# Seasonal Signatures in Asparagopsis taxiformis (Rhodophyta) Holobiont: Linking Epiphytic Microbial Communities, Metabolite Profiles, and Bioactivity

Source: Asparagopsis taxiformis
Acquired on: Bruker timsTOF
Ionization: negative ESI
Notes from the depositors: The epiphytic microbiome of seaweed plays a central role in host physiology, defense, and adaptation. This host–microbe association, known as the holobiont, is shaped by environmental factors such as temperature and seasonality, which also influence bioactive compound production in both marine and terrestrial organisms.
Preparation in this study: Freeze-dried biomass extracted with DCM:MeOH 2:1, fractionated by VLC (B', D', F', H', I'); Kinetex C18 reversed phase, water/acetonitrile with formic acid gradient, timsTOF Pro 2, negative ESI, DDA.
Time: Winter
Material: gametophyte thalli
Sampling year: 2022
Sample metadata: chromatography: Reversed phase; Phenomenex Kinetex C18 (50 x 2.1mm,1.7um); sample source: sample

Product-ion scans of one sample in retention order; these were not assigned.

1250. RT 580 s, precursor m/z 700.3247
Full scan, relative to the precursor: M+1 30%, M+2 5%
126.904 20
232.950 6
312.291 63
313.293 10
476.274 8
496.276 8
516.290 7
641.533 6
641.574 100
642.577 35

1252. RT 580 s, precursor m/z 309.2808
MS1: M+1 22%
230.989 100

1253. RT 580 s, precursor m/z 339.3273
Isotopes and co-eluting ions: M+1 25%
295.265 68
339.325 100

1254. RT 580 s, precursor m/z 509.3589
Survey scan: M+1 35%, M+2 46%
126.905 100

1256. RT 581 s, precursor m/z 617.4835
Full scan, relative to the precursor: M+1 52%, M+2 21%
126.905 75
363.185 80
364.188 37
381.190 19
531.374 77
532.360 20
532.376 30
533.366 27
601.452 100
602.456 73
617.482 55

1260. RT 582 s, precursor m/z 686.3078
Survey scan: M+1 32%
126.905 100
312.287 45
313.288 43
496.281 32
516.273 20
625.388 15
641.572 99
642.572 29

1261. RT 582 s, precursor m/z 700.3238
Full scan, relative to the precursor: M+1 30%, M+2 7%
126.906 12
264.985 5
312.291 100
313.295 24
405.074 5
436.272 5
456.270 13
476.273 10
477.280 6
496.281 18
516.289 7
641.535 6
641.574 100
642.575 27
652.541 6

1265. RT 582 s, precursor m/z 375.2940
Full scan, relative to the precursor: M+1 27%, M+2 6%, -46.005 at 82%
281.254 100

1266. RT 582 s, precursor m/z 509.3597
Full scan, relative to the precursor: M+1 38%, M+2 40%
126.904 100

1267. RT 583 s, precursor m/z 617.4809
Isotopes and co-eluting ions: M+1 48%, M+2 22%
126.906 28
363.185 33
364.187 23
531.370 67
532.382 22
573.315 21
601.454 100
602.453 54
603.452 36
617.482 44

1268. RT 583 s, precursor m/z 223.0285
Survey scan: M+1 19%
126.904 56
223.026 100

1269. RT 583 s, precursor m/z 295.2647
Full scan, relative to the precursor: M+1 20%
295.264 100

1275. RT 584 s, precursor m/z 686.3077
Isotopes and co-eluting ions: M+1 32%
126.905 53
312.292 61
315.098 12
476.273 18
496.276 16
516.291 25
641.575 100
642.577 53

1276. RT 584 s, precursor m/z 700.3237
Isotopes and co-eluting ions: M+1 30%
126.905 10
216.989 3
264.990 5
305.004 5
312.291 100
313.297 18
314.296 4
369.303 10
436.264 4
456.269 13
457.271 3
476.276 13
477.276 4
496.278 10
497.287 6
498.299 5
516.289 7
517.286 3
517.293 3
560.279 5
573.414 4
595.648 5
618.895 4
641.476 4
641.533 4
641.572 87
642.578 37

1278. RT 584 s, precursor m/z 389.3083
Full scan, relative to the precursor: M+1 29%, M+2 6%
329.289 100

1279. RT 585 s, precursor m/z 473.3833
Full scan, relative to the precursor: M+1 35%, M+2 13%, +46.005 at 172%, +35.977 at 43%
473.386 100

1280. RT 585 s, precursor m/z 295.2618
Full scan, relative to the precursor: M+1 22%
228.550 4
295.264 100

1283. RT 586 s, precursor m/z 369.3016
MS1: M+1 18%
100.011 100

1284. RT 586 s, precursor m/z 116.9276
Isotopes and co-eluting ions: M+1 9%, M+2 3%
100.927 35
116.927 100

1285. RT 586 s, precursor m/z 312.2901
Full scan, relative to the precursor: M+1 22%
221.068 100

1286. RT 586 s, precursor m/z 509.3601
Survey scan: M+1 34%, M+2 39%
126.905 100
363.186 51

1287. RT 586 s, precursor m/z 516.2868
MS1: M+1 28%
473.388 100

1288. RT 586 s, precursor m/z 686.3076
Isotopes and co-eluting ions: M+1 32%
126.904 79
134.895 23
273.097 13
305.005 13
312.290 100
313.293 39
456.270 18
476.270 14
492.802 17
635.012 13
641.573 98

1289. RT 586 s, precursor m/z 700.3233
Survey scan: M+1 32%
112.985 3
126.905 11
264.994 4
305.004 4
312.291 100
312.318 3
313.296 24
369.301 8
426.277 3
436.264 4
456.268 11
476.277 16
477.285 4
496.283 12
497.285 6
516.288 14
517.298 7
540.272 7
548.331 4
641.570 74
642.575 32

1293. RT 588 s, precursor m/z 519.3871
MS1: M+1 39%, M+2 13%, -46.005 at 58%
213.186 6
459.325 11
460.333 8
473.384 100
474.386 41
475.389 13

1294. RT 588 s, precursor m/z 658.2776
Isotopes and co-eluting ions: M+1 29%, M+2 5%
126.905 100
284.264 43
312.292 41

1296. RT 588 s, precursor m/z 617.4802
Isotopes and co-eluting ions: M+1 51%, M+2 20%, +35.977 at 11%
126.906 80
363.186 100
364.182 44
365.185 21
531.372 86
531.397 19
532.379 28
533.362 34
601.445 69
602.449 59
603.457 21
617.480 51

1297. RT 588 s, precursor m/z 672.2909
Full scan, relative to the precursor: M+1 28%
116.927 20
126.904 56
189.990 15
282.278 29
284.260 100
285.258 15
468.248 18
488.256 27

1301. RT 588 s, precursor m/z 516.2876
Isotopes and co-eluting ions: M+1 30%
126.904 100

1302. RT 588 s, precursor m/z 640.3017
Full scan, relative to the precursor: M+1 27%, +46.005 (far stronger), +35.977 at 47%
126.904 100
161.101 90
268.163 53

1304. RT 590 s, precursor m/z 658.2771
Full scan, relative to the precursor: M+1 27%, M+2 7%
126.905 100
284.256 31
506.089 21

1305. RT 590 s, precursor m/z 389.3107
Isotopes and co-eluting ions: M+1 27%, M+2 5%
295.264 62
329.289 100

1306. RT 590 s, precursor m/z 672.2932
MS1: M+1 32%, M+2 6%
126.906 35
284.259 100
284.288 16
285.263 20
305.009 14
448.248 24
468.222 20
468.250 56
488.258 38
512.245 17

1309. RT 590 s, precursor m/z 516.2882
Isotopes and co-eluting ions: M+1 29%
126.903 100

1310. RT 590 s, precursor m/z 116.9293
115.919 39
116.929 100

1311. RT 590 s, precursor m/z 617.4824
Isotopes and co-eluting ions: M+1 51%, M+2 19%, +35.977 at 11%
126.905 92
198.997 12
284.265 13
363.187 60
364.186 11
531.372 100
532.376 46
601.445 81
602.453 62
603.451 20
617.484 43

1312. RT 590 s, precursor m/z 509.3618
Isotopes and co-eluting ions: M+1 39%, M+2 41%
126.905 100
346.243 52

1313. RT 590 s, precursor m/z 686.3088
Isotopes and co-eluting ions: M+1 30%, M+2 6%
118.994 19
126.904 69
312.292 71
313.294 36
426.281 16
476.275 19
496.278 27
641.576 100
642.574 37

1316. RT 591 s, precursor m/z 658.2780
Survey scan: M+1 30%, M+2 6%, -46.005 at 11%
126.906 100
237.111 20
284.261 52
285.255 20
312.296 23
611.337 22

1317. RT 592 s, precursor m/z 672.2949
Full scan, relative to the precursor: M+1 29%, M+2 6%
126.905 53
247.833 11
282.281 14
284.261 100
305.004 12
468.254 15
488.251 13
595.310 15
